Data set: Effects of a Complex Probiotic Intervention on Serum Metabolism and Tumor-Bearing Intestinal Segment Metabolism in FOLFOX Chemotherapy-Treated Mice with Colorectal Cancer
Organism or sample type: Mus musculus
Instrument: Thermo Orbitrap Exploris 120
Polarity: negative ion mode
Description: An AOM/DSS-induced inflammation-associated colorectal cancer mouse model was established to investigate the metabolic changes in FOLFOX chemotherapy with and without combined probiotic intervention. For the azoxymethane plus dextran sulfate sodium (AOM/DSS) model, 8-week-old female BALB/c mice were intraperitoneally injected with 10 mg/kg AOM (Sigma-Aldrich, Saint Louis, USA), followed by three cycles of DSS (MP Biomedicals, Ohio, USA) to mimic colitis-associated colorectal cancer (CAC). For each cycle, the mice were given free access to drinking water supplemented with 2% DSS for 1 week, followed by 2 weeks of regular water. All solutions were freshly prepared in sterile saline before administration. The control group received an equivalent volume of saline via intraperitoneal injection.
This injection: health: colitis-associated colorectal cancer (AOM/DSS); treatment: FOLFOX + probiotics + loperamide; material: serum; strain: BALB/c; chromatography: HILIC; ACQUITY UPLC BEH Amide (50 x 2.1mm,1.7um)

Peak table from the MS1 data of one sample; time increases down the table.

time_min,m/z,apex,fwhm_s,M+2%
0.44,531.440,1.2e6,5,-
0.44,101.060,9.9e5,6,-
0.44,231.077,6.5e5,3,-
0.45,205.034,9.5e5,3,-
0.45,503.408,9.1e5,6,-
0.45,447.346,7.9e5,3,-
0.45,477.393,7.8e5,4,-
0.45,267.159,7.1e5,5,-
0.45,365.195,7.1e5,3,-
0.45,445.331,6.3e5,6,-
0.45,365.267,4.7e5,6,-
0.45,870.678,4.2e5,7,-
0.45,353.209,3.1e5,5,-
0.46,331.190,2.0e6,3,-
0.46,778.481,1.9e6,2,-
0.46,780.479,1.8e6,2,-
0.46,243.195,1.7e6,3,-
0.46,196.028,9.5e5,3,-
0.46,872.691,9.2e5,7,-
0.46,443.173,6.9e5,5,-
0.46,155.107,6.6e5,3,-
0.46,865.641,3.5e5,5,-
0.46,795.555,3.1e5,7,-
0.46,121.029,3.1e5,7,-
0.46,1064.822,2.3e5,7,-
0.47,286.958,1.6e6,3,-
0.47,429.299,1.6e6,3,-
0.47,737.558,1.4e6,5,-
0.47,284.960,1.3e6,3,-
0.47,465.130,7.8e5,3,-
0.47,783.479,7.7e5,3,-
0.47,463.132,6.8e5,3,-
0.47,140.919,6.3e5,4,-
0.47,739.569,4.9e5,3,-
0.47,782.487,3.6e5,3,-
0.47,419.315,3.5e5,5,-
0.47,224.762,2.6e5,5,-
0.47,843.656,2.2e5,6,-
0.48,836.477,1.9e6,4,-
0.48,215.164,1.6e6,7,-
0.48,725.555,1.6e6,3,-
0.48,160.842,1.4e6,3,-
0.48,267.945,1.3e6,3,-
0.48,269.943,1.3e6,3,-
0.48,987.640,1.3e6,4,28
0.48,840.493,1.2e6,4,-
0.48,184.822,1.2e6,3,-
0.48,180.826,1.1e6,3,-
0.48,393.163,1.1e6,2,-
0.48,180.841,1.1e6,3,-
0.48,242.048,1.0e6,3,-
0.48,395.161,1.0e6,2,-
0.48,178.843,9.7e5,3,-
0.48,959.608,9.1e5,5,-
0.48,198.798,8.4e5,3,-
0.48,709.523,8.2e5,3,-
0.48,723.542,8.1e5,3,-
0.48,961.622,7.7e5,3,-
0.48,153.019,7.3e5,4,-
0.48,142.917,7.2e5,4,-
0.48,890.508,6.5e5,5,-
0.48,431.142,6.0e5,3,-
0.48,735.539,5.6e5,3,-
0.48,862.481,5.2e5,4,-
0.48,224.032,4.8e5,3,-
0.48,356.279,4.8e5,3,-
0.48,695.507,4.0e5,3,-
0.48,1011.641,3.4e5,5,-
0.48,141.091,3.3e5,5,-
0.49,711.538,1.3e6,3,-
0.49,697.523,1.1e6,3,-
0.49,529.424,7.5e5,6,-
0.49,271.976,6.3e5,5,-
0.49,174.055,5.8e5,3,-
0.49,433.140,5.5e5,3,-
0.49,273.974,5.1e5,5,-
0.49,197.042,4.0e5,5,-
0.49,222.764,4.0e5,5,-
0.49,889.512,3.1e5,4,-
0.49,875.613,3.0e5,5,-
0.49,181.086,2.7e5,3,-
0.49,983.606,2.6e5,5,-
0.49,167.851,2.2e5,5,-
0.50,900.630,7.5e5,5,-
0.50,248.092,5.2e5,5,-
0.50,76.970,3.4e5,6,-
0.50,527.408,2.8e5,4,-
0.50,886.481,2.5e5,3,-
0.52,871.688,1.6e6,8,-
0.52,846.575,6.5e5,7,-
0.52,312.253,6.5e5,3,-
0.52,125.035,4.5e5,4,-
0.52,792.530,3.2e5,7,-
0.52,83.013,3.0e5,6,-
0.52,783.517,2.7e5,5,-
0.52,208.064,2.7e5,3,-
0.52,96.942,2.6e5,8,-
0.53,714.549,1.1e6,2,-
0.53,161.008,9.4e5,3,-
0.53,151.947,8.6e5,23,-
